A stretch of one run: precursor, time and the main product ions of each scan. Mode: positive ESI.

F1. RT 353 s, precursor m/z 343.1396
Mass & norm. int. \\
163.0725 & 1000 \\
105.0309 & 499 \\
164.0758 & 161 \\
341.2035 & 74 \\
228.9897 & 59 \\
299.0388 & 53 \\
113.9631 & 49 \\
242.0752 & 49 \\
201.9890 & 47 \\
324.2587 & 47 \\
328.0828 & 47 \\
165.0790 & 45 \\
276.9368 & 42 \\
330.1531 & 42 \\
208.0725 & 40 \\
309.2497 & 40 \\
240.2321 & 36 \\
327.0746 & 36 \\

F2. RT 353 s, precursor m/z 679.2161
Mass & norm. int. \\
365.1337 & 1000 \\
337.1028 & 841 \\
338.1049 & 290 \\
366.1360 & 223 \\
367.1363 & 55 \\
339.1030 & 49 \\
337.1938 & 34 \\
358.1902 & 28 \\
158.0715 & 25 \\
460.1659 & 24 \\
316.1686 & 23 \\
651.9890 & 23 \\
137.0912 & 23 \\
584.7654 & 23 \\
271.1705 & 22 \\
393.1552 & 22 \\
611.4481 & 22 \\
642.4496 & 22 \\

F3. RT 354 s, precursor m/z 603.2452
Mass & norm. int. \\
365.1342 & 1000 \\
261.1069 & 656 \\
262.1102 & 275 \\
366.1353 & 239 \\
265.1507 & 141 \\
92.8686 & 101 \\
409.0780 & 98 \\
173.0980 & 91 \\
600.3245 & 91 \\
444.2277 & 87 \\
317.1734 & 83 \\
325.1723 & 83 \\
106.0406 & 80 \\
214.0397 & 80 \\
300.9259 & 80 \\
583.3864 & 80 \\
601.3641 & 80 \\
163.0646 & 76 \\

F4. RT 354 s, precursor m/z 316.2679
Mass & norm. int. \\
106.0846 & 1000 \\
149.0587 & 551 \\
255.2309 & 330 \\
105.0324 & 170 \\
298.2717 & 164 \\
107.0905 & 99 \\
279.2376 & 70 \\
256.2302 & 58 \\
295.0320 & 54 \\
264.9953 & 45 \\
150.0622 & 43 \\
219.1307 & 43 \\
239.0500 & 43 \\
149.0333 & 42 \\
163.0738 & 42 \\
177.0911 & 42 \\
146.0941 & 40 \\
167.0702 & 40 \\

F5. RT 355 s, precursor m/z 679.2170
Mass & norm. int. \\
337.1025 & 1000 \\
365.1328 & 841 \\
338.1061 & 233 \\
366.1349 & 206 \\
337.1953 & 55 \\
353.1946 & 44 \\
677.3331 & 39 \\
105.0319 & 37 \\
339.1089 & 35 \\
107.0811 & 34 \\
335.1584 & 34 \\
677.4095 & 29 \\
480.7298 & 27 \\
556.3072 & 26 \\
337.1496 & 25 \\
338.1938 & 25 \\
163.1128 & 24 \\
263.1343 & 24 \\

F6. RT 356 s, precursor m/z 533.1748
Mass & norm. int. \\
362.1248 & 1000 \\
503.1378 & 348 \\
163.0725 & 211 \\
105.0313 & 118 \\
504.1413 & 103 \\
363.1261 & 79 \\
364.1246 & 70 \\
341.0662 & 57 \\
399.1130 & 56 \\
323.0604 & 50 \\
164.0757 & 49 \\
215.0181 & 44 \\
521.1450 & 44 \\
197.0116 & 43 \\
531.3652 & 43 \\
359.0760 & 35 \\
505.1404 & 33 \\
531.3273 & 32 \\

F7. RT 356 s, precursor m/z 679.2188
Mass & norm. int. \\
337.1030 & 1000 \\
365.1333 & 627 \\
366.1362 & 166 \\
338.1065 & 160 \\
339.1107 & 35 \\
367.1361 & 29 \\
358.0773 & 24 \\
389.1366 & 21 \\
147.0835 & 20 \\
162.1392 & 20 \\
336.6657 & 20 \\
608.1095 & 20 \\
321.1621 & 19 \\
652.2072 & 19 \\
137.0958 & 18 \\
109.1005 & 17 \\
261.1033 & 17 \\
267.0090 & 17 \\

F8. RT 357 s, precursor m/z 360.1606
Mass & norm. int. \\
163.0740 & 1000 \\
105.0319 & 448 \\
164.0764 & 116 \\
106.0344 & 38 \\
163.0087 & 34 \\
319.2007 & 33 \\
341.2264 & 33 \\
258.8849 & 31 \\
273.1654 & 31 \\
132.1046 & 30 \\
243.0691 & 29 \\
281.0712 & 29 \\
107.0358 & 28 \\
245.0694 & 28 \\
283.0446 & 28 \\
301.1521 & 28 \\
111.0404 & 26 \\
165.0788 & 25 \\

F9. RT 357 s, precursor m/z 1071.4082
Mass & norm. int. \\
389.2514 & 1000 \\
771.3688 & 1000 \\
449.2654 & 809 \\
1012.4632 & 809 \\
159.1180 & 785 \\
176.1533 & 714 \\
891.3998 & 714 \\
711.3287 & 643 \\
235.1528 & 619 \\
287.1769 & 619 \\
181.1009 & 595 \\
172.1105 & 571 \\
460.1954 & 571 \\
123.1221 & 547 \\
145.0985 & 547 \\
171.1133 & 547 \\
185.1284 & 547 \\
223.1455 & 547 \\

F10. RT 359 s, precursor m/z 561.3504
Mass & norm. int. \\
552.8574 & 1000 \\
555.8414 & 721 \\
121.0637 & 676 \\
559.3251 & 485 \\
267.1518 & 470 \\
233.1899 & 456 \\
505.2977 & 456 \\
337.1016 & 426 \\
553.3668 & 426 \\
261.1029 & 412 \\
349.1791 & 412 \\
510.5323 & 412 \\
279.1626 & 397 \\
509.9889 & 397 \\
133.0849 & 382 \\
144.0801 & 368 \\
233.0812 & 368 \\
501.2401 & 368 \\

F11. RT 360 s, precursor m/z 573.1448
Mass & norm. int. \\
337.1008 & 1000 \\
261.1032 & 518 \\
365.1379 & 426 \\
338.1055 & 327 \\
105.0309 & 241 \\
343.1053 & 241 \\
341.0978 & 198 \\
245.1441 & 173 \\
508.7731 & 173 \\
261.1450 & 160 \\
135.1161 & 148 \\
149.0562 & 148 \\
150.0667 & 148 \\
385.2518 & 148 \\
411.2360 & 148 \\
419.7749 & 148 \\
507.2495 & 148 \\
279.2343 & 142 \\

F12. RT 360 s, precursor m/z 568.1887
Mass & norm. int. \\
149.0581 & 1000 \\
193.0831 & 733 \\
341.0990 & 547 \\
105.0328 & 265 \\
342.1044 & 126 \\
150.0611 & 109 \\
194.0863 & 103 \\
566.3323 & 61 \\
337.0999 & 57 \\
277.1088 & 46 \\
365.2535 & 46 \\
106.0369 & 44 \\
386.1342 & 44 \\
243.2148 & 43 \\
121.0659 & 41 \\
123.0825 & 40 \\
525.2960 & 40 \\
193.0481 & 38 \\

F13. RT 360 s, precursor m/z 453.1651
Mass & norm. int. \\
177.0883 & 1000 \\
105.0329 & 421 \\
315.1787 & 305 \\
91.0555 & 226 \\
348.1583 & 184 \\
133.0863 & 163 \\
111.0404 & 147 \\
233.1971 & 142 \\
115.0747 & 137 \\
141.1101 & 137 \\
144.0730 & 137 \\
188.1014 & 137 \\
143.1081 & 132 \\
155.0960 & 132 \\
179.0955 & 126 \\
199.0874 & 126 \\
228.1480 & 126 \\
233.0661 & 126 \\

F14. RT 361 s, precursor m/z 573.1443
Mass & norm. int. \\
337.1023 & 1000 \\
261.1100 & 735 \\
365.1342 & 469 \\
149.0582 & 363 \\
399.2336 & 257 \\
295.2107 & 221 \\
141.1159 & 203 \\
262.1065 & 203 \\
481.7635 & 203 \\
521.2573 & 203 \\
155.1035 & 195 \\
209.1177 & 186 \\
319.1841 & 186 \\
355.3099 & 186 \\
383.2330 & 186 \\
453.1810 & 186 \\
556.4197 & 186 \\
571.3753 & 186 \\

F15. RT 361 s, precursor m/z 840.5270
Mass & norm. int. \\
233.1861 & 1000 \\
823.5461 & 949 \\
377.1854 & 744 \\
119.0476 & 718 \\
454.1888 & 641 \\
209.1579 & 616 \\
316.9397 & 616 \\
143.0867 & 590 \\
178.1062 & 590 \\
627.5947 & 590 \\
107.0461 & 564 \\
115.0688 & 564 \\
273.1252 & 564 \\
419.2129 & 564 \\
636.2610 & 564 \\
311.0773 & 539 \\
562.8445 & 539 \\
574.0311 & 539 \\

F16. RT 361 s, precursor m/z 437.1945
Mass & norm. int. \\
177.0881 & 1000 \\
115.0733 & 370 \\
105.0324 & 306 \\
315.1736 & 184 \\
377.1931 & 145 \\
178.0933 & 135 \\
434.7512 & 132 \\
435.2722 & 90 \\
316.1843 & 77 \\
399.0707 & 70 \\
121.0638 & 56 \\
317.1768 & 56 \\
95.0850 & 53 \\
106.0323 & 51 \\
223.0803 & 51 \\
257.9229 & 51 \\
299.0938 & 51 \\
99.0415 & 49 \\

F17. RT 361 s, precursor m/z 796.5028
Mass & norm. int. \\
779.5211 & 1000 \\
233.1936 & 830 \\
277.2170 & 679 \\
149.0997 & 585 \\
780.5322 & 566 \\
221.1395 & 528 \\
367.1367 & 510 \\
678.3125 & 472 \\
147.0798 & 453 \\
259.2112 & 453 \\
644.2649 & 453 \\
179.0042 & 434 \\
365.1547 & 434 \\
387.0490 & 434 \\
499.1593 & 434 \\
523.1201 & 434 \\
121.0966 & 415 \\
135.0780 & 415 \\

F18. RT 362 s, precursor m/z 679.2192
Mass & norm. int. \\
365.1325 & 1000 \\
337.1031 & 756 \\
366.1336 & 163 \\
338.1073 & 140 \\
337.2095 & 126 \\
319.1973 & 51 \\
320.1946 & 50 \\
355.2117 & 42 \\
335.2204 & 38 \\
339.1086 & 34 \\
319.2303 & 33 \\
357.1972 & 33 \\
381.7050 & 33 \\
131.0828 & 31 \\
493.2646 & 31 \\
277.2147 & 29 \\
308.0131 & 29 \\
358.2089 & 29 \\

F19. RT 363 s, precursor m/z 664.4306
Mass & norm. int. \\
365.1338 & 1000 \\
366.1365 & 330 \\
367.1369 & 45 \\
105.0320 & 21 \\
163.0733 & 20 \\
368.1408 & 18 \\
647.4332 & 17 \\
648.4368 & 14 \\
165.0874 & 13 \\
319.1841 & 13 \\
453.1809 & 13 \\
596.3171 & 13 \\
661.3478 & 13 \\
203.0159 & 12 \\
237.1602 & 12 \\
302.2378 & 12 \\
643.5535 & 12 \\
215.0560 & 12 \\

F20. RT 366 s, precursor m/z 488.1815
Mass & norm. int. \\
317.1310 & 1000 \\
457.1717 & 128 \\
177.0884 & 118 \\
275.0775 & 112 \\
318.1352 & 90 \\
105.0313 & 81 \\
257.0676 & 69 \\
226.0825 & 60 \\
458.1737 & 57 \\
385.1127 & 44 \\
276.0791 & 33 \\
338.0412 & 28 \\
259.0797 & 22 \\
369.1170 & 21 \\
377.1951 & 21 \\
178.0912 & 20 \\
379.1023 & 19 \\
397.1138 & 19 \\

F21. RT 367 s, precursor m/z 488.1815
Mass & norm. int. \\
317.1306 & 1000 \\
457.1731 & 259 \\
318.1323 & 131 \\
275.0771 & 118 \\
105.0309 & 106 \\
257.0682 & 104 \\
177.0892 & 87 \\
385.1126 & 75 \\
226.0827 & 68 \\
319.1287 & 53 \\
276.0825 & 51 \\
163.0743 & 46 \\
379.1028 & 43 \\
458.1740 & 38 \\
178.0929 & 34 \\
239.9689 & 32 \\
111.0407 & 32 \\
338.0425 & 30 \\

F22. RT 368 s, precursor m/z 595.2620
Mass & norm. int. \\
177.0876 & 1000 \\
377.1950 & 640 \\
273.1679 & 592 \\
401.2140 & 266 \\
105.0327 & 257 \\
178.0907 & 245 \\
577.3004 & 194 \\
201.1087 & 169 \\
129.0505 & 157 \\
378.1985 & 147 \\
403.2202 & 135 \\
578.2918 & 129 \\
473.2736 & 122 \\
425.2044 & 116 \\
123.0443 & 113 \\
217.1135 & 103 \\
402.2166 & 97 \\
251.2171 & 88 \\

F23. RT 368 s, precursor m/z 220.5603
Mass & norm. int. \\
209.0616 & 1000 \\
105.0317 & 729 \\
163.0729 & 639 \\
218.0680 & 616 \\
197.0096 & 384 \\
178.9979 & 308 \\
215.0200 & 278 \\
200.0564 & 159 \\
180.0026 & 146 \\
160.9887 & 106 \\
210.0667 & 93 \\
209.1810 & 89 \\
150.9789 & 83 \\
191.0507 & 83 \\
193.0123 & 83 \\
106.0367 & 79 \\
215.2339 & 76 \\
191.0157 & 70 \\

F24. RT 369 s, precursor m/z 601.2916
Mass & norm. int. \\
201.1096 & 1000 \\
111.0433 & 445 \\
365.1335 & 337 \\
101.0582 & 137 \\
129.0531 & 130 \\
366.1360 & 130 \\
401.2104 & 122 \\
255.1581 & 76 \\
137.0959 & 69 \\
202.1159 & 66 \\
402.2188 & 59 \\
119.0806 & 53 \\
259.0855 & 42 \\
583.3001 & 41 \\
136.0434 & 39 \\
329.1605 & 39 \\
427.1229 & 39 \\
305.1657 & 37 \\

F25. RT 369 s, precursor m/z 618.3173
Mass & norm. int. \\
601.3208 & 1000 \\
602.3225 & 458 \\
201.1112 & 262 \\
111.0426 & 219 \\
101.0577 & 165 \\
129.0522 & 132 \\
603.3256 & 70 \\
365.1326 & 50 \\
137.0956 & 48 \\
255.1588 & 37 \\
112.0452 & 35 \\
401.2104 & 31 \\
202.1164 & 23 \\
441.7547 & 23 \\
113.0608 & 22 \\
131.0829 & 22 \\
203.0699 & 22 \\
264.8401 & 22 \\

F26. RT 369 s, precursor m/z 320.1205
Mass & norm. int. \\
139.1099 & 1000 \\
207.1072 & 896 \\
292.1309 & 896 \\
201.1451 & 862 \\
284.1898 & 862 \\
105.0337 & 828 \\
237.0624 & 793 \\
267.1618 & 793 \\
111.0362 & 759 \\
177.0413 & 759 \\
200.1369 & 759 \\
256.8896 & 759 \\
310.0509 & 759 \\
211.1727 & 724 \\
276.1269 & 724 \\
158.9126 & 690 \\
265.1832 & 690 \\
185.0157 & 655 \\

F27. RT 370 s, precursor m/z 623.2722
Mass & norm. int. \\
365.1347 & 1000 \\
201.1067 & 925 \\
621.3619 & 698 \\
111.0718 & 585 \\
294.1698 & 509 \\
99.0791 & 453 \\
193.1200 & 453 \\
215.1464 & 453 \\
441.7378 & 453 \\
581.3568 & 453 \\
250.1531 & 434 \\
281.1746 & 434 \\
285.1726 & 434 \\
326.0153 & 434 \\
334.1496 & 434 \\
354.2614 & 434 \\
401.2343 & 434 \\
526.4084 & 434 \\

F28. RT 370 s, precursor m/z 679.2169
Mass & norm. int. \\
365.1336 & 1000 \\
337.1017 & 456 \\
366.1365 & 247 \\
338.1015 & 70 \\
367.1382 & 39 \\
367.2393 & 28 \\
356.4013 & 18 \\
209.1119 & 16 \\
211.0635 & 16 \\
299.1075 & 16 \\
660.0345 & 16 \\
117.0743 & 15 \\
339.1077 & 15 \\
402.0352 & 15 \\
587.7740 & 15 \\
343.2161 & 15 \\
387.1859 & 15 \\
418.0089 & 15 \\

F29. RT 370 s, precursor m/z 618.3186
Mass & norm. int. \\
601.3215 & 1000 \\
111.0410 & 521 \\
129.0549 & 396 \\
602.3245 & 344 \\
402.2186 & 333 \\
173.0953 & 323 \\
201.1107 & 312 \\
321.2275 & 292 \\
616.3295 & 292 \\
143.1057 & 260 \\
598.1198 & 260 \\
177.0832 & 250 \\
221.1411 & 250 \\
242.9668 & 250 \\
615.0470 & 250 \\
126.0916 & 240 \\
323.1962 & 240 \\
171.1157 & 229 \\

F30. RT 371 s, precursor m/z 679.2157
Mass & norm. int. \\
365.1332 & 1000 \\
337.1027 & 391 \\
366.1360 & 271 \\
338.1049 & 82 \\
367.2453 & 51 \\
319.1943 & 41 \\
337.1993 & 34 \\
365.2496 & 18 \\
235.1285 & 18 \\
451.3670 & 18 \\
203.1831 & 17 \\
367.1449 & 17 \\
381.0992 & 17 \\
676.3668 & 17 \\
211.1408 & 16 \\
363.2158 & 16 \\
131.0850 & 15 \\
169.1215 & 15 \\

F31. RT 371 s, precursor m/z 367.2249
Mass & norm. int. \\
365.1338 & 1000 \\
243.0979 & 20 \\
350.1569 & 14 \\
336.2972 & 13 \\
125.1238 & 13 \\
105.0322 & 12 \\
268.1016 & 12 \\
323.1246 & 12 \\
243.1775 & 11 \\
177.0887 & 11 \\
280.1053 & 11 \\
139.9999 & 10 \\
276.1465 & 10 \\

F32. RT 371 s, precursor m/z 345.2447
Mass & norm. int. \\
163.0733 & 1000 \\
105.0309 & 528 \\
164.0772 & 294 \\
255.1900 & 154 \\
129.0551 & 151 \\
106.0367 & 129 \\
343.2195 & 67 \\
210.1510 & 53 \\
272.9937 & 51 \\
111.0457 & 49 \\
276.9466 & 49 \\
305.1932 & 45 \\
327.0714 & 45 \\
165.0815 & 42 \\
240.2272 & 42 \\
263.1924 & 42 \\
163.1595 & 40 \\
256.1938 & 33 \\

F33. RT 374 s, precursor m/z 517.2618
Mass & norm. int. \\
322.8318 & 1000 \\
357.1937 & 1000 \\
201.1055 & 962 \\
321.1898 & 962 \\
441.6709 & 962 \\
515.3634 & 924 \\
119.0878 & 885 \\
131.0828 & 885 \\
163.0798 & 846 \\
177.1205 & 846 \\
189.1646 & 846 \\
395.2196 & 846 \\
165.0866 & 808 \\
261.1097 & 808 \\
456.1273 & 808 \\
472.6733 & 808 \\
135.0781 & 769 \\
180.9860 & 769 \\

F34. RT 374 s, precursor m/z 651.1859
Mass & norm. int. \\
337.1026 & 1000 \\
338.1053 & 283 \\
339.1046 & 107 \\
337.1985 & 56 \\
580.1015 & 47 \\
399.2535 & 45 \\
189.1646 & 43 \\
218.9718 & 43 \\
338.0424 & 43 \\
553.2961 & 43 \\
150.0569 & 41 \\
475.3701 & 41 \\
135.1150 & 39 \\
149.0964 & 39 \\
281.1879 & 39 \\
357.6598 & 39 \\
583.2038 & 39 \\
123.9132 & 38 \\

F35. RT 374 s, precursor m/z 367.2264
Mass & norm. int. \\
365.1347 & 1000 \\
243.0939 & 20 \\
163.1586 & 14 \\
347.2872 & 14 \\
167.1083 & 11 \\
275.1563 & 11 \\
189.1291 & 11 \\
210.9705 & 10 \\

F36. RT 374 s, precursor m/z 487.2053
Mass & norm. int. \\
141.1078 & 1000 \\
484.2455 & 692 \\
485.3229 & 692 \\
133.1051 & 666 \\
135.1151 & 666 \\
230.9041 & 615 \\
143.1034 & 590 \\
154.0875 & 564 \\
345.1268 & 564 \\
451.3123 & 564 \\
98.9723 & 538 \\
105.0377 & 538 \\
462.1001 & 538 \\
173.1085 & 513 \\
299.2555 & 513 \\
301.1501 & 513 \\
384.2263 & 513 \\
136.0480 & 487 \\

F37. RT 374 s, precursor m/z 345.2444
Mass & norm. int. \\
163.0733 & 1000 \\
105.0316 & 436 \\
129.0536 & 329 \\
164.0750 & 238 \\
147.0626 & 195 \\
111.0424 & 88 \\
199.0582 & 85 \\
219.1366 & 74 \\
106.0343 & 68 \\
107.0317 & 68 \\
151.0718 & 65 \\
165.0788 & 65 \\
227.0532 & 65 \\
286.0563 & 65 \\
178.9962 & 62 \\
232.8538 & 59 \\
163.0443 & 57 \\
203.1264 & 57 \\

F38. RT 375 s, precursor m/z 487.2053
Mass & norm. int. \\
446.1951 & 1000 \\
485.2878 & 1000 \\
135.1127 & 967 \\
397.1945 & 934 \\
125.0645 & 900 \\
273.2206 & 900 \\
144.1088 & 867 \\
225.1579 & 867 \\
105.0316 & 833 \\
234.1176 & 833 \\
236.0166 & 800 \\
305.7077 & 800 \\
462.1024 & 800 \\
481.7680 & 800 \\
311.1476 & 767 \\
426.1003 & 767 \\
164.0817 & 734 \\
239.1423 & 734 \\

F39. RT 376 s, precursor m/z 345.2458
Mass & norm. int. \\
163.0726 & 1000 \\
105.0316 & 390 \\
164.0764 & 177 \\
106.0344 & 87 \\
129.0519 & 78 \\
328.1980 & 57 \\
127.1520 & 55 \\
105.0703 & 53 \\
175.0996 & 50 \\
302.1446 & 50 \\
329.2397 & 50 \\
106.0611 & 48 \\
130.0549 & 48 \\
307.1868 & 48 \\
326.3421 & 48 \\
237.1352 & 46 \\

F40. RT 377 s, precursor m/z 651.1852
Mass & norm. int. \\
337.1018 & 1000 \\
338.1084 & 252 \\
375.2237 & 155 \\
339.1122 & 80 \\
215.0211 & 76 \\
365.1268 & 64 \\
177.0915 & 49 \\
355.1168 & 49 \\
536.2018 & 49 \\
536.2432 & 47 \\
149.0965 & 45 \\
213.1593 & 45 \\
267.1617 & 45 \\
535.1434 & 45 \\
565.9573 & 45 \\
197.0102 & 43 \\
620.5670 & 43 \\
630.3074 & 43 \\

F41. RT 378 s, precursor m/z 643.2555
Mass & norm. int. \\
365.1349 & 1000 \\
367.2460 & 253 \\
366.1378 & 228 \\
337.1095 & 100 \\
367.1331 & 69 \\
322.2106 & 67 \\
379.2619 & 67 \\
619.0326 & 67 \\
590.3557 & 64 \\
265.1313 & 61 \\
310.9337 & 61 \\
405.6671 & 61 \\
507.7603 & 61 \\
619.5571 & 61 \\
209.1177 & 58 \\
387.2643 & 58 \\
488.8239 & 58 \\
640.4003 & 58 \\

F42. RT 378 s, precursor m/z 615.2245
Mass & norm. int. \\
337.1027 & 1000 \\
338.1085 & 288 \\
595.3999 & 204 \\
577.3956 & 125 \\
407.2893 & 107 \\
596.3998 & 103 \\
578.0061 & 91 \\
612.4645 & 91 \\
484.8188 & 88 \\
389.2779 & 85 \\
209.1264 & 81 \\
105.0305 & 78 \\
321.1729 & 78 \\
93.0661 & 75 \\
298.1593 & 75 \\
377.1894 & 75 \\
417.3020 & 75 \\
469.3036 & 75 \\

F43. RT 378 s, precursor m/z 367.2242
Mass & norm. int. \\
365.1333 & 1000 \\
243.0967 & 35 \\
96.0880 & 26 \\
277.2247 & 26 \\
105.0377 & 25 \\
332.1828 & 24 \\
286.2615 & 23 \\
301.1397 & 23 \\
341.7077 & 23 \\
187.0840 & 22 \\
328.2701 & 22 \\
133.0959 & 21 \\
164.0766 & 21 \\
295.1985 & 21 \\
289.8958 & 20 \\
362.6971 & 20 \\
313.0864 & 19 \\
189.9914 & 18 \\

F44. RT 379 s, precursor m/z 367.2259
Mass & norm. int. \\
365.1336 & 1000 \\
237.1451 & 16 \\
243.0978 & 13 \\
263.9898 & 12 \\
247.0436 & 12 \\
316.1758 & 12 \\
329.1785 & 11 \\
332.3170 & 11 \\
304.1905 & 11 \\

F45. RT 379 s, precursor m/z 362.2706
Mass & norm. int. \\
163.0736 & 1000 \\
105.0322 & 391 \\
255.1918 & 336 \\
164.0742 & 124 \\
129.0522 & 109 \\
273.2041 & 86 \\
165.0816 & 83 \\
327.2551 & 53 \\
360.2402 & 51 \\
106.0347 & 49 \\
244.0994 & 47 \\
274.2074 & 43 \\
352.2399 & 41 \\
201.1079 & 39 \\
318.1834 & 39 \\
323.2571 & 39 \\
309.1693 & 38 \\
321.1088 & 38 \\

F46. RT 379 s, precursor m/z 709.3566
Mass & norm. int. \\
365.1348 & 1000 \\
367.2412 & 189 \\
366.1361 & 146 \\
367.1378 & 62 \\
706.4805 & 46 \\
368.2483 & 42 \\
583.6411 & 37 \\
151.0742 & 36 \\
393.2696 & 36 \\
528.2430 & 36 \\
280.8747 & 34 \\
331.1944 & 34 \\
520.7856 & 34 \\
171.0767 & 33 \\
358.8265 & 33 \\
409.1705 & 33 \\
161.0929 & 32 \\
236.0319 & 32 \\

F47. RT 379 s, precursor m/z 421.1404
Mass & norm. int. \\
341.2637 & 1000 \\
342.2689 & 139 \\
237.1451 & 92 \\
402.2147 & 83 \\
107.0462 & 80 \\
136.9353 & 74 \\
343.2737 & 74 \\
371.1976 & 74 \\
400.0883 & 68 \\
141.1102 & 65 \\
151.0938 & 65 \\
306.1041 & 65 \\
401.2129 & 65 \\
201.1479 & 62 \\
149.0941 & 59 \\
152.0950 & 59 \\
183.1375 & 59 \\
295.2314 & 59 \\

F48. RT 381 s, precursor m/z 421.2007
Mass & norm. int. \\
341.2654 & 1000 \\
342.2679 & 234 \\
133.0845 & 112 \\
419.2535 & 98 \\
343.2719 & 95 \\
306.2956 & 79 \\
419.2784 & 79 \\
380.1687 & 71 \\
261.1131 & 63 \\
261.2095 & 63 \\
290.1804 & 63 \\
163.0706 & 60 \\
215.0212 & 60 \\
239.0902 & 60 \\
294.2110 & 60 \\
389.0663 & 60 \\
197.1269 & 57 \\
291.2278 & 57 \\

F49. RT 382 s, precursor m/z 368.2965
Mass & norm. int. \\
366.1381 & 1000 \\
106.0845 & 853 \\
307.2614 & 172 \\
350.3010 & 164 \\
328.2019 & 89 \\
365.1316 & 89 \\
345.2084 & 78 \\
108.0901 & 70 \\
199.1342 & 67 \\
341.2378 & 67 \\
364.2173 & 67 \\
163.0724 & 62 \\
301.9790 & 62 \\
317.1029 & 62 \\
338.6717 & 59 \\
107.0874 & 56 \\
131.0698 & 56 \\
243.0818 & 56 \\

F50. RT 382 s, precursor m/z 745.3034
Mass & norm. int. \\
177.0909 & 1000 \\
742.3968 & 815 \\
105.0276 & 722 \\
726.3646 & 704 \\
529.2684 & 685 \\
741.4036 & 611 \\
545.2261 & 592 \\
743.4009 & 574 \\
145.0963 & 518 \\
379.1366 & 518 \\
624.3175 & 500 \\
178.0984 & 444 \\
530.2595 & 444 \\
201.1018 & 426 \\
93.0685 & 407 \\
433.2881 & 407 \\
471.2485 & 407 \\
184.1021 & 389 \\

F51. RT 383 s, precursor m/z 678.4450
Mass & norm. int. \\
365.1328 & 1000 \\
337.1025 & 678 \\
366.1357 & 211 \\
661.4496 & 123 \\
338.1051 & 94 \\
379.1477 & 75 \\
367.1388 & 49 \\
177.1087 & 48 \\
485.2352 & 45 \\
662.4448 & 45 \\
231.0886 & 43 \\
426.2402 & 40 \\
121.0705 & 39 \\
214.9717 & 37 \\
546.1553 & 37 \\
171.1419 & 36 \\
670.3213 & 36 \\
235.1471 & 34 \\

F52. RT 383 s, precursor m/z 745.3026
Mass & norm. int. \\
105.0315 & 1000 \\
177.0903 & 1000 \\
743.4252 & 754 \\
424.0223 & 579 \\
727.5025 & 562 \\
201.1087 & 526 \\
279.1581 & 474 \\
431.0437 & 474 \\
630.2479 & 474 \\
378.1918 & 456 \\
101.0620 & 439 \\
105.0072 & 439 \\
403.2747 & 439 \\
656.3931 & 439 \\
678.6187 & 439 \\
742.3821 & 439 \\
178.1011 & 421 \\
189.0445 & 421 \\

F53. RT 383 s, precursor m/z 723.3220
Mass & norm. int. \\
401.2127 & 1000 \\
177.0875 & 753 \\
377.1911 & 746 \\
201.1094 & 732 \\
577.2985 & 612 \\
379.1490 & 577 \\
365.1348 & 451 \\
366.1388 & 394 \\
705.4746 & 366 \\
129.0519 & 345 \\
106.0355 & 338 \\
380.1453 & 331 \\
706.4844 & 310 \\
706.3450 & 296 \\
579.3016 & 275 \\
337.1012 & 268 \\
105.0318 & 260 \\
578.3158 & 260 \\

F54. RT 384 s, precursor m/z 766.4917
Mass & norm. int. \\
749.4944 & 1000 \\
750.5081 & 659 \\
751.5107 & 636 \\
398.2296 & 591 \\
562.2509 & 591 \\
666.6149 & 591 \\
757.5125 & 568 \\
292.2398 & 546 \\
315.2849 & 546 \\
525.3329 & 546 \\
614.9390 & 546 \\
310.1105 & 523 \\
391.1594 & 523 \\
541.0654 & 523 \\
121.0595 & 500 \\
128.0752 & 500 \\
219.2104 & 500 \\
365.1413 & 500 \\

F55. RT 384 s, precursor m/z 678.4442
Mass & norm. int. \\
365.1339 & 1000 \\
337.1030 & 531 \\
366.1377 & 217 \\
661.4495 & 139 \\
367.1409 & 61 \\
597.3168 & 60 \\
338.1043 & 54 \\
361.2637 & 43 \\
662.4495 & 42 \\
335.2563 & 34 \\
273.2119 & 32 \\
203.1419 & 29 \\
320.2663 & 29 \\
619.4436 & 28 \\
367.2437 & 26 \\
163.0800 & 25 \\
177.1207 & 25 \\
283.1753 & 25 \\

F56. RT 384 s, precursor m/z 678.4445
Mass & norm. int. \\
365.1320 & 1000 \\
337.1016 & 716 \\
366.1376 & 271 \\
661.4504 & 194 \\
367.2418 & 116 \\
338.1051 & 94 \\
177.1139 & 91 \\
368.2426 & 80 \\
367.1410 & 66 \\
149.1290 & 64 \\
662.4563 & 61 \\
163.1154 & 57 \\
663.4552 & 55 \\
339.1042 & 51 \\
335.2503 & 44 \\
195.1245 & 42 \\
222.1312 & 42 \\
247.1998 & 40 \\

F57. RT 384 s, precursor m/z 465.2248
Mass & norm. int. \\
385.2902 & 1000 \\
386.2950 & 319 \\
463.3021 & 153 \\
363.3026 & 57 \\
177.0878 & 52 \\
222.1519 & 41 \\
134.0910 & 36 \\
163.1307 & 34 \\
156.0980 & 33 \\
177.1127 & 33 \\
227.9770 & 32 \\
353.2071 & 32 \\
113.0629 & 31 \\
314.2767 & 31 \\
462.3950 & 31 \\
155.0689 & 29 \\
179.1612 & 29 \\
183.0972 & 29 \\

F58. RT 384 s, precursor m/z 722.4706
Mass & norm. int. \\
379.1517 & 1000 \\
705.4731 & 948 \\
706.4825 & 727 \\
133.0855 & 702 \\
248.2039 & 520 \\
375.2382 & 468 \\
366.1399 & 429 \\
203.1266 & 390 \\
131.0715 & 377 \\
154.9352 & 351 \\
237.1328 & 338 \\
365.1320 & 338 \\
177.0873 & 312 \\
487.2365 & 312 \\
147.0763 & 299 \\
273.2239 & 299 \\
407.8686 & 299 \\
564.2466 & 299 \\

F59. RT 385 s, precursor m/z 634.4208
Mass & norm. int. \\
617.4214 & 1000 \\
618.4279 & 695 \\
337.1044 & 581 \\
133.0828 & 411 \\
335.2475 & 411 \\
255.1622 & 269 \\
491.2685 & 248 \\
291.2260 & 234 \\
292.2418 & 227 \\
167.1058 & 213 \\
421.2102 & 213 \\
245.1878 & 191 \\
334.2479 & 191 \\
339.1547 & 191 \\
618.5728 & 191 \\
107.0873 & 184 \\
147.0908 & 177 \\
227.1792 & 177 \\

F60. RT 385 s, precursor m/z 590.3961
Mass & norm. int. \\
573.3962 & 1000 \\
574.3998 & 512 \\
291.2302 & 496 \\
575.4013 & 366 \\
447.2566 & 350 \\
149.0965 & 220 \\
479.2883 & 220 \\
246.1164 & 211 \\
247.2054 & 203 \\
90.0434 & 195 \\
162.1317 & 195 \\
177.1180 & 195 \\
537.0862 & 195 \\
570.3647 & 195 \\
367.8459 & 187 \\
555.3982 & 187 \\
133.0876 & 179 \\
445.1711 & 179 \\

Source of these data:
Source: Homo sapiens
Instrument: maXis
Study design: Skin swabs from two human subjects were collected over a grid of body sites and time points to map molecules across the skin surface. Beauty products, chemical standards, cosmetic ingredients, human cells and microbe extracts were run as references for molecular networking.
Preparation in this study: Skin swab extracts analysed by LC-MS/MS on a Bruker maXis qTOF; reference samples (standards, microbial cultures) run in the same way.
Run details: material: skin swab
Study: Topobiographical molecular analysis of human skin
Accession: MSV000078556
